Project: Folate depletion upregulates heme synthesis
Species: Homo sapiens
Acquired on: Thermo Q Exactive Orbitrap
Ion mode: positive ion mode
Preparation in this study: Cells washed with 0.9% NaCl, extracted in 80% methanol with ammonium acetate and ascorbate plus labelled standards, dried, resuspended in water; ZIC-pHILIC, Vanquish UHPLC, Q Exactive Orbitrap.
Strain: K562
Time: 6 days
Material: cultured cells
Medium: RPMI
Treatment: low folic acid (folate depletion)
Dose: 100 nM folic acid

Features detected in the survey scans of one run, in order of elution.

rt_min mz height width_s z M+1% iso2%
7.12 310.176 1.8e5 20 - - -
7.12 152.082 1.2e5 15 - - -
7.12 214.035 1.2e5 22 - - -
7.12 209.056 1.2e5 20 - - -
7.12 420.319 1.0e5 82 - - -
7.16 277.103 1.1e6 17 - - -
7.16 184.061 9.7e5 20 - - -
7.16 162.040 3.3e5 9 - - -
7.16 224.019 1.3e5 9 - - -
7.16 169.134 1.2e5 26 - - -
7.16 228.087 1.1e5 11 - - -
7.16 372.056 9.9e4 9 - - -
7.19 292.114 1.4e6 13 1 14 -
7.19 786.165 4.4e5 17 1 30 -
7.19 116.085 3.0e5 17 - - -
7.19 261.061 2.8e5 20 - - -
7.19 354.202 2.6e5 24 - - -
7.19 371.109 2.1e5 9 - - -
7.19 159.117 1.3e5 24 - - -
7.19 163.133 1.3e5 82 - - -
7.19 101.107 1.3e5 24 - - -
7.19 394.135 1.2e5 9 - - -
7.19 301.053 1.1e5 13 - - -
7.23 152.048 1.0e6 290 - - -
7.23 288.119 5.8e5 22 - - -
7.23 177.025 3.2e5 9 - - -
7.23 215.103 3.1e5 20 - - -
7.23 366.096 2.5e5 15 - - -
7.23 99.019 1.9e5 13 - - -
7.23 187.127 1.4e5 37 - - -
7.23 333.129 1.3e5 28 - - -
7.23 348.070 1.3e5 13 - - -
7.23 209.154 1.2e5 30 - - -
7.23 779.519 1.1e5 11 - - -
7.27 138.053 6.3e5 13 - - -
7.27 116.063 5.3e5 13 - - -
7.27 129.139 5.1e5 30 - - -
7.27 75.076 4.1e5 15 - - -
7.27 180.066 3.1e5 13 - - -
7.27 121.081 2.9e5 13 - - -
7.27 384.144 2.8e5 9 - - -
7.27 239.064 2.7e5 13 - - -
7.27 257.149 2.7e5 13 - - -
7.27 283.091 1.8e5 28 - - -
7.27 112.112 1.6e5 35 - - -
7.27 203.139 1.4e5 9 - - -
7.27 236.071 1.2e5 9 - - -
7.27 262.105 9.4e4 9 - - -
7.30 116.104 1.1e6 13 - - -
7.30 116.076 1.0e6 13 - - -
7.30 188.176 9.9e5 128 1 12 -
7.30 160.035 4.5e5 13 - - -
7.30 116.056 4.0e5 15 - - -
7.30 250.051 3.4e5 26 - - -
7.30 285.048 3.3e5 11 - - -
7.30 231.134 2.8e5 15 - - -
7.30 116.083 2.8e5 11 - - -
7.30 97.992 2.5e5 35 - - -
7.30 167.104 2.2e5 11 - - -
7.30 116.050 1.8e5 9 - - -
7.30 344.109 1.7e5 17 - - -
7.30 420.332 1.4e5 89 - - -
7.30 153.066 1.3e5 9 - - -
7.30 433.332 1.3e5 46 - - -
7.30 215.139 1.2e5 26 - - -
7.30 210.197 1.2e5 39 - - -
7.34 134.081 1.2e6 13 - - -
7.34 95.024 1.0e6 13 - - -
7.34 327.159 3.6e5 19 - - -
7.34 158.154 2.5e5 72 - - -
7.34 116.059 2.3e5 13 - - -
7.34 158.093 2.1e5 15 - - -
7.34 179.107 1.6e5 69 - - -
7.34 365.082 1.4e5 17 - - -
7.34 166.108 1.1e5 9 - - -
7.34 136.022 1.0e5 37 - - -
7.38 139.123 1.5e5 52 - - -
7.38 345.093 1.4e5 9 - - -
7.38 203.184 1.4e5 48 - - -
7.38 303.082 1.3e5 32 - - -
7.38 189.124 1.3e5 28 - - -
7.38 778.516 1.3e5 19 - - -
7.38 348.056 1.1e5 13 - - -
7.41 119.049 1.3e6 6 - - -
7.41 117.068 6.8e5 9 - - -
7.41 194.085 5.3e5 273 - - -
7.41 228.232 1.6e5 91 - - -
7.41 188.092 1.4e5 9 - - -
7.41 732.554 1.4e5 32 - - -
7.41 124.025 1.1e5 15 - - -
7.45 116.077 5.9e5 22 - - -
7.45 232.082 4.7e5 22 - - -
7.45 203.067 4.0e5 17 - - -
7.45 150.998 3.7e5 17 - - -
7.45 235.038 3.6e5 15 - - -
7.45 169.061 3.1e5 22 - - -
7.45 130.159 2.1e5 99 - - -
7.45 214.035 2.1e5 15 - - -
7.45 402.144 1.7e5 13 - - -
7.45 237.196 1.7e5 110 - - -
